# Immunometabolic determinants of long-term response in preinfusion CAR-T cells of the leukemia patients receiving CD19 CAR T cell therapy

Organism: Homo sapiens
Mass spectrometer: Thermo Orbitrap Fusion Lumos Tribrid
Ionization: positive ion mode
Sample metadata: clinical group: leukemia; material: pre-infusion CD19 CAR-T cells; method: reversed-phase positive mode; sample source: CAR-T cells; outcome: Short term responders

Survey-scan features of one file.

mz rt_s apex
124.087 511 7.0e5
293.175 511 2.4e5
139.988 511 1.3e6
526.293 512 6.6e5
618.349 512 6.0e5
219.195 513 2.9e5
690.501 513 2.3e5
430.389 514 8.4e5
313.120 514 3.7e5
646.474 514 3.1e5
386.209 514 2.7e5
124.087 515 8.9e5
325.201 515 5.5e5
602.448 515 5.0e5
502.293 516 1.3e6
558.422 516 4.9e5
361.274 516 3.2e5
428.374 516 8.6e5
750.464 516 2.2e5
514.395 517 5.8e5
526.293 517 2.7e5
355.230 517 2.2e5
522.356 517 1.7e5
312.363 518 2.0e5
524.371 518 1.3e6
426.343 518 7.8e5
470.369 518 6.9e5
400.379 518 3.3e5
493.335 518 2.2e5
691.472 518 2.1e5
382.317 519 4.7e5
669.459 519 2.6e5
277.237 519 2.4e5
365.289 519 2.3e5
338.290 519 1.9e5
429.249 520 9.5e5
446.275 520 8.0e5
321.264 520 3.7e5
647.446 520 3.1e5
368.316 520 1.9e5
625.432 521 3.8e5
502.293 522 4.3e5
111.522 522 1.8e5
178.283 522 6.7e5
123.055 522 6.4e5
603.419 522 3.7e5
297.243 523 9.9e5
279.232 523 7.7e5
528.309 523 6.4e5
581.406 523 4.9e5
387.290 523 1.8e5
836.611 523 3.0e5
544.340 524 6.6e5
559.393 524 5.0e5
311.222 524 3.4e5
570.473 524 2.5e5
537.380 525 6.7e5
139.988 526 1.2e6
515.367 526 8.4e5
399.193 526 4.8e5
200.201 526 4.6e5
493.354 526 8.1e5
282.279 526 5.5e5
251.201 526 2.5e5
924.647 527 2.6e5
269.211 527 2.3e5
243.202 527 1.9e5
471.340 528 8.2e5
267.172 528 7.0e5
554.288 528 3.0e5
271.227 528 2.5e5
124.052 528 8.0e5
449.327 528 6.4e5
520.340 528 1.8e5
880.621 529 1.7e5
632.364 529 9.1e5
235.169 529 8.3e5
525.180 529 4.2e5
429.089 529 3.1e5
367.246 529 2.8e5
249.185 529 1.8e5
327.253 529 1.8e5
427.314 530 4.0e5
388.394 530 1.9e5
178.285 530 5.4e5
792.568 530 5.3e5
151.098 530 1.7e5
123.055 531 7.0e5
126.103 531 3.5e5
111.092 531 3.0e5
140.082 531 2.9e5
243.195 532 9.3e5
530.288 532 7.6e5
748.537 532 5.0e5
241.213 532 2.2e5
221.117 532 1.9e5
139.988 533 1.3e6
113.071 533 5.6e5
110.071 533 4.9e5
122.071 533 3.2e5
241.217 533 1.9e5
704.518 534 6.2e5
397.293 534 2.0e5
365.136 534 1.9e5
848.630 534 1.8e5
241.187 535 1.9e5
241.184 535 1.8e5
660.490 535 7.3e5
298.274 535 5.4e5
355.225 535 2.5e5
520.340 535 2.3e5
528.309 535 2.2e5
111.092 536 7.9e5
126.103 536 7.0e5
153.113 536 5.3e5
128.118 536 5.1e5
112.087 536 3.5e5
343.154 536 2.4e5
165.113 536 1.8e5
163.075 537 1.0e6
394.329 537 3.5e5
214.217 537 3.1e5
372.347 537 2.8e5
354.337 537 1.9e5
616.463 537 7.9e5
429.089 537 4.6e5
572.437 538 9.3e5
725.558 538 2.6e5
528.411 539 1.4e6
556.304 539 3.0e5
776.580 539 2.7e5
277.180 540 3.8e5
262.144 540 2.8e5
484.385 541 1.1e6
440.358 541 1.1e6
472.340 541 7.8e5
299.162 541 7.7e5
178.286 541 5.4e5
421.233 541 4.0e5
532.385 541 1.9e5
139.988 542 1.4e6
423.331 542 2.3e5
111.020 542 1.3e6
396.332 542 8.7e5
379.305 542 3.2e5
488.359 542 1.9e5
352.306 543 4.9e5
373.295 543 3.6e5
390.322 543 1.8e5
335.279 543 6.0e5
291.253 543 4.7e5
308.280 543 3.8e5
444.332 543 2.5e5
400.306 543 2.2e5
512.468 543 1.8e5
111.020 544 1.2e6
397.292 544 1.9e5
454.293 544 4.0e5
226.098 544 2.2e5
200.201 545 2.5e5
258.243 545 1.9e5
641.337 546 1.9e5
646.380 546 3.8e5
572.335 546 1.9e5
530.325 547 3.4e5
372.347 547 3.3e5
394.329 547 3.1e5
354.337 547 2.7e5
370.332 547 2.2e5
282.279 547 1.7e5
279.159 548 5.2e5
111.092 548 6.3e5
223.064 548 5.7e5
297.083 548 4.3e5
906.672 548 2.9e5
138.102 548 2.3e5
389.112 548 2.2e5
352.321 548 2.1e5
214.217 548 2.0e5
139.988 549 1.1e6
149.023 549 7.5e5
339.271 550 1.2e6
341.287 550 4.4e5
213.167 550 3.0e5
368.425 551 5.5e5
140.082 552 1.0e6
113.071 552 5.8e5
395.277 552 1.2e6
123.080 552 4.6e5
383.298 552 2.6e5
323.277 553 2.5e5
494.812 553 2.4e5
126.102 555 9.4e5
163.098 555 6.5e5
480.309 555 2.8e5
416.353 555 2.6e5
405.320 556 6.5e5
178.286 556 6.4e5
546.488 556 5.9e5
483.405 556 3.7e5
228.232 556 5.5e5
718.538 556 3.7e5
365.287 556 3.1e5
340.274 556 2.5e5
337.274 556 1.8e5
328.321 556 1.8e5
390.322 557 5.7e5
373.295 557 3.4e5
674.505 557 2.9e5
324.290 557 2.6e5
496.340 557 5.6e5
111.092 558 8.8e5
136.087 558 5.0e5
630.479 558 4.1e5
491.374 559 3.4e5
586.453 559 4.8e5
353.287 559 2.8e5
202.089 559 1.9e5
438.298 560 4.6e5
722.507 560 2.3e5
542.427 560 5.6e5
964.714 560 2.3e5
244.246 561 7.4e5
124.052 561 5.5e5
118.086 562 1.2e6
113.071 562 6.6e5
678.478 562 2.8e5
370.332 562 2.1e5
498.400 562 9.8e5
768.553 562 9.7e5
178.283 562 7.1e5
754.537 562 6.3e5
830.749 562 4.7e5
772.584 562 4.2e5
744.554 562 4.0e5
701.560 562 4.0e5
860.615 562 3.8e5
858.599 562 3.4e5
774.638 562 2.9e5
731.607 562 2.9e5
764.522 562 2.8e5
792.553 562 2.5e5
689.560 562 2.5e5
794.567 562 2.4e5
749.531 562 2.2e5
742.574 562 2.1e5
627.535 562 2.0e5
840.647 562 2.0e5
773.655 562 2.0e5
842.663 562 1.9e5
774.543 562 1.9e5
800.616 562 1.8e5
740.558 562 1.7e5
724.528 563 1.1e6
706.538 563 1.1e6
794.606 563 1.0e6
766.575 563 9.3e5
787.669 563 9.2e5
799.669 563 8.8e5
774.600 563 8.6e5
454.374 563 8.5e5
768.590 563 8.3e5
811.669 563 7.9e5
730.539 563 7.8e5
772.622 563 6.8e5
750.543 563 6.5e5
785.654 563 6.3e5
801.684 563 6.0e5
830.568 563 6.0e5
759.638 563 5.8e5
832.764 563 5.7e5
675.544 563 5.5e5
692.559 563 5.1e5
650.440 563 5.1e5
744.591 563 5.1e5
804.552 563 4.9e5
792.590 563 4.5e5
184.073 563 4.5e5
796.584 563 4.5e5
770.567 563 4.3e5
392.398 563 4.1e5
856.583 563 3.8e5
752.558 563 3.6e5
577.519 563 3.5e5
878.700 563 3.2e5
634.453 563 3.2e5
879.704 563 2.9e5
431.335 563 2.9e5
590.426 563 2.7e5
748.584 563 2.7e5
837.682 563 2.5e5
603.535 563 2.4e5
790.576 563 2.2e5
798.637 563 2.2e5
790.537 563 2.0e5
740.523 563 1.9e5
719.542 563 1.8e5
728.522 563 1.8e5
776.559 563 1.7e5
512.468 563 3.3e5
766.535 563 2.9e5
558.319 563 2.1e5
410.348 564 5.1e5
393.321 564 1.8e5
125.090 565 6.9e5
366.322 565 2.3e5
339.290 565 2.9e5
349.295 565 2.7e5
270.242 565 2.5e5
546.401 565 2.0e5
140.082 566 1.2e6
110.071 566 1.1e6
113.071 566 9.3e5
179.093 566 4.1e5
111.092 567 1.3e6
368.316 567 2.4e5
529.382 568 2.2e5
483.405 568 3.4e5
415.212 568 2.9e5
100.510 569 5.6e5
507.369 569 2.8e5
485.356 570 2.7e5
123.080 571 4.2e5
130.159 571 8.3e5
520.395 571 6.9e5
141.959 571 6.6e5
463.343 571 2.7e5
511.882 571 2.3e5
169.145 572 2.9e5
441.330 572 2.0e5
112.087 572 1.3e6
128.118 572 1.1e6
155.129 572 6.6e5
113.071 572 6.2e5
178.286 572 5.7e5
154.134 572 2.2e5
864.626 572 1.8e5
1022.756 572 1.8e5
118.086 573 1.2e6
479.355 573 5.9e5
820.599 574 5.1e5
776.573 574 7.8e5
562.395 574 2.8e5
518.322 574 1.8e5
557.446 574 1.7e5
110.071 575 1.3e6
130.159 575 9.7e5
138.102 575 7.3e5
512.416 575 7.0e5
111.020 576 1.3e6
178.285 576 7.4e5
131.118 576 5.4e5
186.981 576 3.9e5
496.340 576 1.2e6
141.959 576 8.6e5
110.020 576 2.6e5
468.390 577 1.2e6
217.120 577 6.1e5
363.311 577 5.4e5
123.080 577 5.1e5
129.102 577 4.6e5
114.102 577 4.4e5
169.108 577 3.8e5
194.140 577 3.6e5
139.098 577 2.5e5
522.356 577 2.1e5
195.088 577 1.8e5
336.311 578 8.6e5
376.319 578 5.6e5
140.996 578 2.8e5
319.285 578 2.6e5
631.193 578 1.9e5
628.195 579 6.6e5
629.196 579 4.4e5
319.300 579 4.2e5
497.344 579 3.5e5
752.558 579 2.5e5
480.358 579 2.3e5
766.537 579 2.2e5
513.471 579 1.7e5
178.286 580 6.9e5
428.337 580 5.2e5
490.818 580 3.3e5
138.995 580 2.6e5
214.180 580 2.3e5
113.071 580 8.8e5
118.086 581 1.3e6
242.212 581 3.4e5
415.321 582 2.2e5
113.071 582 1.3e6
299.062 582 1.1e6
281.051 582 6.6e5
322.078 582 4.7e5
149.045 582 3.8e5
225.061 582 1.7e5
445.120 583 1.2e6
112.087 583 1.2e6
355.070 583 1.1e6
480.157 583 8.9e5
248.059 583 7.4e5
